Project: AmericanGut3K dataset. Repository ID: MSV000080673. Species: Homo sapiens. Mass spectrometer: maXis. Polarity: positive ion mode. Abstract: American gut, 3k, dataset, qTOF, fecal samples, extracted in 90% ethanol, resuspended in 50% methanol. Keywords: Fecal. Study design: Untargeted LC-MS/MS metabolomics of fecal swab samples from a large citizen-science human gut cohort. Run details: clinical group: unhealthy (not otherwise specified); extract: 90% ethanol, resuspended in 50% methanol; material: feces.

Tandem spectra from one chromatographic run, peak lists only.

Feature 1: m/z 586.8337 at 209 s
[585.299, 54]|[579.325, 232]|[578.828, 674]|[578.322, 999]|[576.354, 139]|[575.842, 100]|[568.338, 64]|[567.834, 159]|[567.328, 131]|[534.300, 47]|[525.296, 57]|[503.243, 51]|[481.261, 71]|[459.269, 45]|[437.235, 107]|[393.212, 113]|[349.185, 106]|[331.178, 79]|[305.152, 70]|[287.147, 93]|[283.177, 52]|[277.096, 53]|[265.163, 50]|[261.132, 83]|[243.122, 73]|[239.148, 53]|[221.135, 50]|[207.057, 55]|[199.096, 59]|[195.123, 52]|[177.112, 243]|[155.069, 73]|[151.095, 49]|[133.085, 457]|[111.041, 82]|[89.059, 505]

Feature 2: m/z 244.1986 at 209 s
[244.199, 999]|[235.194, 38]|[224.177, 24]|[223.175, 354]|[215.177, 35]|[214.168, 196]|[208.164, 19]|[198.147, 27]|[183.151, 16]|[156.137, 17]|[126.096, 18]|[88.075, 44]|[78.978, 16]

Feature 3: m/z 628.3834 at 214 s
[623.848, 49]|[623.353, 225]|[622.854, 421]|[622.349, 999]|[620.375, 277]|[619.869, 417]|[611.861, 145]|[611.358, 322]|[609.316, 75]|[569.311, 53]|[525.291, 95]|[482.258, 55]|[481.267, 128]|[437.236, 183]|[419.239, 58]|[393.209, 156]|[375.199, 79]|[349.184, 110]|[331.173, 54]|[305.158, 57]|[283.174, 59]|[277.093, 66]|[261.133, 154]|[243.124, 48]|[239.149, 71]|[233.071, 64]|[217.103, 117]|[195.122, 103]|[177.111, 145]|[173.079, 73]|[155.068, 60]|[137.058, 58]|[134.090, 68]|[133.085, 414]|[111.043, 50]|[89.058, 342]

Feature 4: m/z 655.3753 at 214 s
[653.867, 135]|[653.372, 435]|[652.858, 519]|[652.345, 747]|[645.870, 89]|[645.363, 224]|[644.864, 581]|[644.361, 999]|[622.344, 69]|[569.307, 81]|[525.282, 59]|[482.268, 67]|[481.265, 101]|[437.231, 127]|[415.253, 61]|[393.211, 66]|[375.197, 81]|[371.228, 59]|[371.196, 70]|[349.182, 177]|[331.180, 88]|[327.194, 70]|[305.160, 99]|[287.149, 114]|[283.175, 74]|[261.130, 174]|[243.126, 88]|[239.151, 81]|[233.071, 66]|[178.116, 57]|[177.111, 409]|[155.070, 78]|[134.090, 62]|[133.085, 727]|[89.059, 572]|[87.041, 95]

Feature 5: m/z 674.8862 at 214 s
[672.417, 173]|[667.377, 312]|[666.876, 574]|[666.373, 999]|[664.891, 174]|[664.401, 286]|[663.900, 470]|[655.386, 158]|[644.363, 72]|[569.317, 146]|[525.292, 183]|[507.280, 72]|[503.306, 79]|[481.252, 155]|[456.778, 70]|[437.239, 198]|[393.206, 290]|[375.211, 76]|[360.712, 74]|[349.185, 142]|[331.173, 83]|[321.121, 96]|[305.157, 172]|[287.160, 80]|[283.178, 137]|[243.122, 76]|[233.072, 86]|[221.141, 218]|[207.055, 108]|[199.095, 86]|[195.125, 93]|[177.111, 352]|[133.085, 865]|[99.043, 125]|[89.059, 822]|[88.042, 88]

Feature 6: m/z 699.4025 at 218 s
[697.899, 236]|[697.399, 706]|[696.894, 982]|[696.373, 809]|[689.892, 166]|[689.393, 389]|[688.892, 710]|[688.388, 999]|[666.370, 88]|[525.290, 72]|[503.305, 92]|[481.257, 165]|[463.249, 78]|[437.240, 116]|[419.225, 68]|[415.252, 89]|[393.210, 169]|[375.200, 91]|[371.225, 109]|[349.184, 92]|[331.176, 108]|[327.201, 170]|[309.187, 80]|[305.155, 105]|[287.151, 68]|[283.173, 105]|[261.134, 83]|[243.121, 88]|[239.151, 115]|[221.134, 107]|[189.043, 68]|[177.111, 252]|[173.077, 67]|[133.085, 838]|[89.059, 744]|[87.042, 137]

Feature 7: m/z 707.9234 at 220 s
[707.925, 501]|[706.372, 88]|[700.433, 137]|[699.912, 244]|[699.408, 280]|[677.391, 103]|[657.371, 77]|[613.332, 95]|[595.330, 66]|[569.306, 157]|[564.353, 63]|[525.286, 239]|[481.265, 116]|[437.237, 204]|[419.233, 81]|[393.208, 208]|[375.209, 103]|[350.194, 79]|[349.187, 107]|[331.173, 83]|[305.158, 79]|[287.147, 111]|[265.169, 80]|[261.127, 72]|[221.139, 106]|[217.109, 135]|[177.112, 287]|[155.072, 107]|[137.059, 88]|[134.088, 94]|[133.085, 999]|[131.068, 97]|[113.059, 95]|[111.046, 124]|[89.059, 836]|[87.043, 163]

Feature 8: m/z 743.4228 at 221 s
[741.823, 41]|[741.418, 453]|[740.925, 999]|[740.397, 431]|[733.926, 92]|[733.423, 175]|[732.920, 391]|[732.417, 496]|[731.438, 47]|[721.926, 42]|[613.349, 64]|[591.299, 44]|[569.316, 99]|[525.286, 70]|[507.281, 51]|[481.263, 131]|[463.263, 50]|[437.234, 73]|[393.207, 137]|[371.230, 47]|[349.185, 156]|[327.198, 57]|[305.157, 102]|[287.149, 94]|[277.096, 44]|[251.082, 44]|[177.110, 259]|[175.100, 52]|[163.028, 41]|[155.069, 69]|[134.089, 57]|[133.085, 493]|[131.069, 43]|[89.060, 419]|[87.042, 87]

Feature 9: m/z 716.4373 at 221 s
[716.438, 351]|[712.409, 84]|[711.904, 74]|[710.906, 445]|[710.398, 725]|[708.925, 181]|[708.420, 415]|[707.926, 484]|[699.408, 83]|[657.372, 68]|[613.339, 130]|[570.319, 89]|[569.311, 124]|[525.286, 281]|[482.264, 123]|[481.263, 329]|[437.237, 304]|[393.209, 232]|[375.200, 75]|[349.184, 139]|[305.161, 134]|[283.175, 83]|[277.094, 71]|[243.120, 111]|[221.135, 156]|[219.121, 71]|[199.101, 76]|[177.113, 281]|[175.094, 110]|[155.072, 97]|[137.059, 180]|[134.090, 77]|[133.085, 993]|[90.064, 80]|[89.058, 999]|[87.042, 131]

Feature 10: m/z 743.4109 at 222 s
[743.406, 999]|[741.428, 249]|[740.920, 370]|[740.397, 185]|[733.922, 52]|[733.419, 84]|[732.913, 211]|[732.415, 301]|[657.368, 26]|[613.344, 26]|[569.315, 65]|[526.280, 24]|[525.288, 46]|[481.264, 105]|[459.274, 24]|[437.234, 67]|[419.226, 27]|[415.253, 23]|[393.209, 57]|[375.200, 31]|[349.185, 75]|[309.194, 28]|[305.156, 40]|[261.131, 68]|[251.079, 29]|[243.120, 28]|[221.141, 27]|[217.104, 27]|[199.093, 34]|[177.112, 127]|[175.095, 25]|[133.085, 222]|[131.069, 29]|[95.048, 23]|[89.059, 222]|[87.042, 40]

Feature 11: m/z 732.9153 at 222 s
[732.917, 627]|[730.942, 192]|[730.442, 473]|[729.934, 270]|[722.437, 105]|[721.923, 270]|[721.424, 269]|[613.353, 70]|[569.316, 153]|[567.330, 70]|[526.291, 64]|[525.282, 139]|[481.262, 287]|[437.241, 125]|[435.229, 67]|[426.766, 64]|[419.230, 88]|[393.205, 195]|[375.200, 73]|[349.185, 174]|[327.197, 81]|[305.160, 182]|[287.145, 68]|[284.182, 70]|[239.151, 66]|[222.143, 64]|[221.138, 129]|[178.113, 84]|[177.111, 485]|[175.095, 178]|[134.085, 79]|[133.085, 999]|[131.068, 106]|[117.089, 113]|[89.059, 759]|[87.042, 143]

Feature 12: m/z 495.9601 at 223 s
[459.275, 40]|[437.234, 72]|[415.254, 51]|[375.199, 45]|[371.224, 95]|[327.200, 88]|[305.163, 75]|[287.158, 53]|[283.176, 133]|[261.126, 42]|[254.148, 51]|[243.122, 51]|[239.149, 115]|[221.141, 46]|[199.097, 58]|[177.110, 301]|[155.098, 79]|[151.096, 48]|[137.058, 72]|[134.088, 86]|[133.086, 999]|[131.070, 116]|[113.060, 70]|[102.068, 42]|[95.047, 57]|[91.046, 47]|[90.061, 49]|[89.059, 770]|[88.047, 45]|[87.042, 192]

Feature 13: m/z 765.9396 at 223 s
[763.941, 313]|[763.440, 849]|[762.933, 999]|[762.409, 454]|[755.932, 80]|[755.437, 154]|[754.930, 444]|[754.429, 515]|[613.337, 110]|[591.307, 81]|[570.328, 56]|[569.308, 104]|[525.283, 171]|[481.263, 225]|[463.255, 67]|[459.276, 74]|[437.238, 212]|[419.220, 52]|[415.256, 54]|[394.215, 62]|[393.213, 117]|[349.184, 166]|[305.160, 109]|[287.144, 78]|[283.178, 62]|[277.099, 57]|[261.138, 54]|[243.124, 71]|[221.136, 59]|[217.102, 51]|[177.111, 248]|[166.093, 78]|[134.089, 78]|[133.084, 570]|[89.059, 616]|[87.042, 74]

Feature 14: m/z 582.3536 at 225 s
[580.347, 73]|[580.298, 70]|[579.862, 98]|[579.322, 92]|[575.838, 63]|[567.629, 59]|[567.283, 138]|[563.279, 125]|[560.605, 69]|[427.690, 58]|[353.214, 60]|[327.207, 74]|[298.164, 65]|[265.161, 125]|[263.145, 63]|[251.083, 65]|[243.149, 84]|[232.136, 131]|[221.137, 319]|[210.120, 78]|[203.078, 63]|[199.126, 117]|[193.050, 124]|[178.107, 67]|[177.111, 861]|[155.098, 145]|[146.095, 77]|[134.089, 111]|[133.086, 999]|[131.071, 123]|[124.078, 64]|[117.089, 94]|[115.078, 59]|[89.058, 565]|[87.046, 64]|[80.054, 162]

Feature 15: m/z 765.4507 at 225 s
[763.935, 257]|[763.439, 546]|[762.940, 619]|[762.407, 269]|[755.436, 92]|[754.931, 334]|[754.434, 254]|[668.888, 53]|[657.375, 65]|[613.350, 57]|[591.359, 61]|[569.313, 74]|[481.257, 74]|[459.283, 92]|[437.236, 115]|[415.248, 96]|[371.223, 121]|[349.178, 57]|[331.176, 64]|[327.198, 147]|[309.192, 112]|[287.142, 68]|[283.175, 88]|[265.167, 78]|[261.132, 51]|[239.149, 83]|[221.137, 163]|[195.132, 52]|[177.111, 638]|[151.095, 61]|[139.074, 84]|[137.059, 59]|[133.086, 999]|[95.048, 84]|[89.058, 546]|[87.044, 211]

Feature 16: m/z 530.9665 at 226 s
[525.963, 73]|[525.287, 248]|[523.628, 55]|[503.302, 52]|[481.269, 161]|[459.280, 61]|[438.234, 50]|[437.242, 159]|[415.253, 62]|[393.211, 190]|[371.229, 69]|[349.183, 113]|[305.162, 117]|[287.143, 54]|[283.178, 64]|[277.096, 69]|[261.130, 141]|[243.119, 55]|[221.136, 82]|[219.121, 61]|[217.101, 51]|[199.095, 97]|[177.111, 351]|[166.091, 114]|[155.066, 51]|[144.078, 64]|[137.055, 57]|[133.086, 788]|[131.070, 58]|[111.043, 113]|[103.037, 61]|[95.047, 56]|[89.058, 999]|[87.044, 93]

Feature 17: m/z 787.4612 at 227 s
[785.959, 302]|[785.921, 88]|[785.450, 478]|[784.945, 526]|[784.422, 439]|[777.447, 168]|[776.944, 151]|[776.443, 297]|[774.973, 82]|[766.465, 66]|[657.364, 123]|[613.355, 111]|[552.328, 73]|[507.278, 66]|[503.301, 71]|[482.261, 67]|[463.257, 107]|[459.280, 125]|[437.239, 107]|[419.226, 89]|[393.212, 67]|[371.226, 154]|[349.191, 114]|[328.204, 90]|[327.196, 82]|[283.176, 122]|[277.096, 90]|[239.151, 89]|[221.143, 135]|[217.104, 66]|[177.112, 495]|[175.096, 202]|[155.070, 64]|[133.085, 929]|[89.059, 999]|[87.043, 143]

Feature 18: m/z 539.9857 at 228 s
[459.284, 63]|[415.249, 52]|[371.226, 84]|[331.172, 49]|[327.199, 62]|[287.149, 44]|[243.122, 64]|[239.143, 51]|[221.140, 63]|[219.120, 41]|[195.122, 49]|[178.115, 47]|[177.112, 331]|[157.084, 45]|[155.070, 44]|[134.089, 56]|[133.085, 692]|[131.069, 82]|[102.068, 45]|[89.059, 999]|[87.043, 183]

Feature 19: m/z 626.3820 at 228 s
[624.031, 212]|[623.032, 999]|[622.031, 72]|[541.008, 90]|[414.979, 50]|[245.938, 55]|[243.152, 53]|[227.927, 42]|[193.047, 44]|[177.112, 100]|[133.084, 237]|[89.059, 173]

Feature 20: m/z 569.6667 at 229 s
[567.663, 69]|[567.320, 56]|[567.288, 58]|[525.297, 138]|[503.301, 56]|[482.260, 59]|[481.260, 183]|[459.288, 103]|[437.236, 116]|[393.214, 61]|[375.210, 90]|[335.192, 47]|[331.178, 52]|[329.187, 56]|[327.198, 49]|[305.163, 65]|[283.173, 84]|[276.150, 51]|[265.157, 68]|[233.070, 71]|[221.138, 123]|[210.111, 48]|[195.119, 53]|[178.113, 64]|[177.112, 327]|[175.096, 89]|[166.092, 86]|[157.084, 51]|[155.070, 97]|[151.095, 48]|[134.089, 100]|[133.086, 824]|[111.044, 60]|[90.063, 91]|[89.058, 999]|[87.043, 199]

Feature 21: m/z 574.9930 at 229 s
[570.322, 100]|[569.647, 192]|[569.316, 373]|[568.670, 100]|[567.997, 113]|[567.670, 156]|[567.311, 136]|[562.328, 108]|[561.993, 204]|[526.297, 118]|[525.282, 388]|[481.264, 267]|[437.238, 231]|[393.212, 279]|[357.857, 131]|[349.187, 108]|[331.176, 112]|[305.152, 113]|[287.149, 102]|[283.173, 194]|[277.096, 105]|[261.126, 111]|[254.139, 131]|[243.120, 123]|[221.140, 156]|[197.087, 105]|[177.112, 263]|[175.097, 105]|[151.101, 108]|[133.087, 913]|[131.071, 115]|[117.093, 144]|[95.049, 109]|[89.058, 999]|[87.044, 294]

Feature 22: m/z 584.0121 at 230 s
[581.976, 93]|[577.343, 56]|[576.995, 52]|[575.363, 68]|[569.677, 55]|[569.309, 128]|[559.951, 54]|[547.346, 51]|[525.285, 105]|[481.266, 160]|[437.235, 51]|[415.255, 85]|[393.213, 109]|[371.197, 65]|[327.204, 75]|[305.166, 104]|[287.148, 99]|[283.170, 64]|[276.163, 54]|[261.129, 65]|[251.079, 53]|[221.137, 164]|[201.108, 62]|[199.096, 54]|[178.115, 71]|[177.110, 361]|[175.098, 83]|[166.095, 58]|[155.099, 61]|[133.085, 999]|[131.070, 55]|[113.061, 88]|[111.044, 105]|[95.048, 88]|[89.058, 945]|[87.043, 217]

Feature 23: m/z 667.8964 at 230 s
[667.900, 999]|[666.333, 176]|[665.925, 375]|[665.423, 450]|[660.888, 145]|[660.387, 173]|[659.891, 513]|[659.383, 388]|[657.402, 197]|[656.803, 114]|[563.257, 104]|[507.214, 96]|[427.107, 96]|[325.124, 124]|[296.195, 119]|[254.146, 179]|[243.151, 96]|[237.073, 132]|[232.129, 168]|[217.117, 106]|[194.058, 168]|[193.045, 202]|[188.097, 116]|[177.112, 450]|[144.078, 135]|[133.085, 890]|[102.068, 101]|[89.058, 818]|[87.040, 96]

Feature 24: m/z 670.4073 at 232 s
[668.872, 107]|[668.396, 160]|[667.898, 306]|[667.353, 126]|[664.394, 85]|[659.374, 91]|[654.432, 87]|[648.402, 96]|[637.212, 80]|[615.977, 103]|[546.836, 87]|[485.292, 105]|[459.291, 78]|[459.150, 87]|[441.281, 85]|[419.823, 85]|[397.242, 91]|[323.102, 78]|[309.187, 169]|[265.163, 144]|[254.140, 153]|[243.148, 357]|[233.066, 140]|[221.138, 279]|[218.082, 85]|[199.124, 272]|[181.063, 80]|[177.111, 871]|[155.099, 251]|[133.085, 999]|[124.081, 220]|[117.089, 140]|[89.059, 990]|[87.042, 178]|[80.054, 80]|[76.046, 75]

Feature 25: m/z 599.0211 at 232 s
[597.328, 127]|[597.012, 148]|[596.629, 67]|[595.356, 60]|[591.338, 142]|[569.309, 111]|[548.333, 97]|[547.342, 87]|[525.291, 129]|[481.263, 118]|[445.208, 92]|[437.234, 178]|[387.236, 75]|[371.223, 92]|[349.185, 124]|[327.194, 76]|[283.176, 146]|[265.162, 68]|[261.131, 70]|[239.148, 122]|[233.070, 68]|[232.131, 65]|[221.136, 61]|[195.123, 92]|[188.104, 72]|[177.111, 382]|[175.093, 91]|[166.091, 75]|[155.069, 102]|[133.084, 773]|[131.067, 63]|[111.040, 60]|[102.066, 83]|[90.061, 73]|[89.059, 999]|[87.042, 224]

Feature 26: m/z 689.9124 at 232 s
[689.914, 999]|[688.345, 275]|[687.936, 587]|[687.423, 656]|[687.275, 233]|[686.720, 127]|[681.409, 302]|[679.931, 130]|[679.476, 134]|[678.922, 316]|[678.588, 223]|[665.873, 151]|[645.701, 168]|[632.195, 141]|[622.037, 148]|[620.998, 141]|[597.698, 192]|[565.584, 182]|[525.286, 203]|[397.246, 117]|[379.240, 120]|[318.947, 113]|[276.253, 144]|[250.896, 117]|[232.130, 113]|[229.917, 127]|[221.135, 158]|[201.120, 130]|[199.095, 168]|[193.056, 192]|[177.114, 179]|[134.088, 165]|[133.086, 748]|[124.081, 182]|[117.090, 130]|[89.056, 556]

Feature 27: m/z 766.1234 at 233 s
[764.442, 72]|[762.911, 113]|[762.349, 86]|[757.754, 74]|[749.112, 88]|[746.715, 74]|[732.273, 78]|[686.857, 74]|[661.007, 82]|[650.563, 84]|[635.386, 70]|[625.348, 78]|[525.279, 90]|[508.280, 70]|[481.251, 86]|[463.255, 90]|[459.286, 170]|[424.873, 74]|[415.254, 111]|[389.269, 74]|[372.230, 115]|[371.234, 160]|[353.212, 98]|[327.198, 127]|[313.164, 90]|[299.133, 98]|[265.166, 176]|[245.149, 90]|[239.147, 125]|[177.112, 346]|[134.087, 108]|[133.085, 999]|[113.058, 100]|[91.074, 72]|[89.057, 379]|[87.043, 387]

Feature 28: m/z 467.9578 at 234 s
[435.266, 108]|[418.024, 96]|[398.250, 114]|[395.675, 123]|[387.682, 105]|[331.177, 108]|[320.992, 91]|[309.186, 114]|[305.066, 111]|[290.094, 129]|[289.186, 114]|[283.161, 102]|[271.145, 93]|[255.178, 114]|[241.090, 96]|[240.119, 108]|[228.090, 102]|[217.106, 190]|[215.129, 219]|[199.122, 289]|[197.128, 126]|[187.031, 96]|[177.111, 657]|[168.106, 196]|[166.090, 453]|[155.089, 99]|[146.093, 283]|[137.065, 99]|[133.085, 841]|[124.077, 394]|[117.091, 93]|[102.067, 237]|[89.058, 999]

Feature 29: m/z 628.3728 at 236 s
[626.357, 72]|[625.015, 91]|[595.146, 65]|[584.217, 65]|[567.295, 66]|[525.288, 129]|[503.303, 118]|[486.663, 61]|[464.165, 63]|[459.254, 70]|[440.263, 79]|[437.235, 124]|[435.232, 72]|[415.255, 86]|[393.210, 63]|[375.200, 69]|[371.231, 83]|[331.172, 63]|[327.201, 79]|[299.182, 65]|[288.151, 65]|[272.161, 70]|[233.069, 68]|[217.103, 59]|[207.056, 75]|[199.094, 87]|[177.115, 356]|[167.977, 63]|[135.072, 63]|[134.091, 124]|[133.086, 999]|[131.064, 125]|[115.074, 63]|[91.044, 68]|[89.058, 571]|[81.033, 79]

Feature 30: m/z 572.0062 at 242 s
[569.981, 113]|[317.948, 74]|[317.194, 86]|[312.191, 66]|[309.180, 81]|[309.147, 81]|[301.847, 66]|[279.823, 100]|[279.093, 93]|[276.132, 70]|[271.172, 72]|[265.142, 70]|[255.806, 70]|[254.143, 70]|[243.150, 136]|[239.120, 97]|[232.133, 210]|[221.139, 269]|[215.127, 100]|[210.112, 102]|[190.120, 142]|[188.103, 235]|[177.109, 360]|[166.092, 163]|[155.098, 287]|[146.094, 120]|[134.090, 140]|[133.086, 999]|[124.081, 179]|[117.089, 99]|[113.066, 77]|[103.037, 102]|[102.066, 181]|[89.059, 703]|[87.042, 283]|[80.053, 108]

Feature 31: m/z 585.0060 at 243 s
[583.407, 78]|[583.357, 86]|[578.677, 69]|[569.305, 95]|[567.645, 78]|[565.985, 86]|[565.682, 99]|[558.017, 76]|[537.025, 84]|[513.262, 97]|[507.276, 76]|[367.191, 73]|[351.195, 86]|[293.171, 73]|[254.145, 121]|[243.153, 130]|[222.143, 73]|[221.136, 168]|[215.127, 95]|[210.116, 108]|[199.129, 130]|[188.102, 91]|[177.113, 164]|[177.088, 78]|[168.105, 108]|[166.099, 78]|[146.092, 117]|[144.079, 149]|[134.092, 116]|[133.085, 999]|[124.079, 97]|[103.041, 71]|[89.059, 395]|[87.042, 82]|[80.024, 99]

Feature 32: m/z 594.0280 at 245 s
[591.317, 89]|[590.980, 76]|[569.314, 76]|[565.342, 70]|[563.140, 65]|[550.631, 65]|[512.782, 74]|[501.082, 67]|[482.281, 72]|[481.267, 76]|[309.167, 72]|[298.170, 72]|[285.846, 82]|[266.167, 72]|[265.168, 74]|[254.145, 70]|[243.153, 87]|[221.139, 156]|[217.104, 67]|[208.133, 72]|[199.124, 206]|[195.097, 67]|[181.059, 65]|[177.113, 999]|[175.096, 195]|[168.109, 185]|[166.092, 139]|[161.120, 82]|[155.099, 174]|[133.086, 632]|[125.096, 65]|[124.080, 308]|[102.067, 135]|[89.059, 293]|[87.042, 111]|[80.057, 128]

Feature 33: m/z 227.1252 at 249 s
[227.126, 999]|[211.126, 49]|[195.076, 53]|[194.043, 51]|[185.094, 104]|[177.080, 55]|[165.005, 38]|[164.926, 42]|[153.094, 60]|[144.105, 36]|[128.950, 40]|[116.970, 45]|[113.097, 47]|[112.041, 53]|[93.064, 45]

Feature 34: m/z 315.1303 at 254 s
[315.134, 999]|[313.074, 49]|[303.141, 55]|[298.116, 45]|[297.207, 60]|[297.126, 84]|[287.148, 93]|[273.130, 47]|[272.127, 55]|[271.116, 60]|[256.092, 93]|[253.097, 45]|[243.143, 64]|[243.110, 96]|[242.109, 45]|[230.098, 53]|[227.116, 102]|[216.129, 47]|[215.115, 56]|[212.204, 58]|[212.091, 51]|[211.086, 60]|[210.095, 40]|[199.149, 45]|[192.083, 53]|[191.092, 69]|[188.090, 58]|[181.066, 42]|[174.075, 42]|[168.070, 40]|[152.070, 53]|[151.095, 55]|[138.052, 76]|[136.071, 45]|[105.070, 65]|[85.030, 51]

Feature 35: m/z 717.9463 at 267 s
[717.939, 64]|[715.332, 66]|[524.297, 43]|[523.275, 82]|[522.256, 76]|[506.239, 47]|[505.268, 318]|[504.264, 999]|[488.301, 136]|[486.259, 63]|[485.790, 64]|[485.290, 188]|[468.325, 42]|[467.315, 101]|[466.317, 314]|[448.302, 83]|[431.296, 82]|[430.290, 380]|[413.287, 169]|[412.282, 539]|[337.248, 73]|[331.860, 47]|[319.243, 47]|[277.194, 45]|[249.798, 47]|[227.179, 43]|[211.148, 72]|[127.108, 41]

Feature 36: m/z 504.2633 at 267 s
[504.265, 999]|[495.258, 56]|[487.254, 74]|[486.304, 63]|[486.248, 306]|[455.279, 52]|[450.299, 52]|[450.198, 59]|[442.261, 82]|[435.061, 63]|[432.189, 46]|[424.227, 74]|[397.042, 65]|[393.214, 63]|[377.121, 43]|[373.969, 48]|[331.126, 43]|[319.239, 69]|[314.131, 48]|[312.082, 56]|[300.325, 48]|[297.124, 48]|[285.133, 50]|[227.188, 67]|[223.168, 59]|[221.084, 106]|[213.007, 52]|[198.080, 69]|[177.112, 69]|[168.105, 69]|[159.104, 46]|[146.102, 74]|[112.080, 65]|[93.072, 52]|[89.058, 54]|[80.950, 54]

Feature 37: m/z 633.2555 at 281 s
[633.254, 999]|[631.349, 79]|[516.236, 38]|[471.205, 38]|[429.153, 43]|[428.159, 33]|[427.153, 92]|[411.152, 32]|[327.134, 52]|[326.125, 28]|[317.109, 30]|[315.130, 29]|[303.174, 32]|[300.142, 175]|[299.140, 472]|[288.136, 28]|[285.124, 55]|[283.110, 35]|[281.134, 58]|[273.120, 48]|[271.149, 33]|[270.119, 44]|[269.102, 36]|[265.104, 30]|[255.114, 38]|[229.092, 56]|[212.125, 49]|[211.089, 36]|[189.100, 51]|[177.115, 37]|[148.076, 43]|[127.113, 32]|[116.001, 30]|[115.960, 46]|[89.060, 49]|[80.055, 32]

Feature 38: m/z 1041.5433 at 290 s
[635.366, 45]|[635.269, 89]|[634.262, 369]|[633.258, 999]|[355.265, 70]|[299.142, 157]

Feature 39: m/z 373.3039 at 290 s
[356.265, 189]|[355.263, 999]|[337.252, 71]|[273.183, 44]|[254.203, 42]|[245.153, 63]|[239.179, 88]|[227.179, 61]|[213.163, 69]|[199.149, 59]|[185.132, 57]|[159.117, 52]|[145.101, 47]

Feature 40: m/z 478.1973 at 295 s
[478.198, 999]|[475.345, 28]|[475.294, 25]|[460.269, 28]|[460.182, 112]|[451.225, 23]|[451.192, 35]|[450.203, 166]|[435.811, 28]|[434.187, 30]|[430.132, 27]|[421.194, 29]|[401.170, 36]|[390.210, 26]|[390.177, 24]|[387.161, 24]|[372.169, 32]|[359.153, 34]|[330.163, 32]|[318.157, 51]|[315.142, 22]|[304.140, 30]|[300.105, 28]|[297.121, 113]|[285.132, 25]|[271.099, 24]|[269.141, 28]|[254.110, 26]|[228.103, 28]|[227.203, 28]|[197.106, 74]|[183.080, 25]|[175.149, 49]|[129.074, 25]|[129.054, 25]|[121.103, 22]
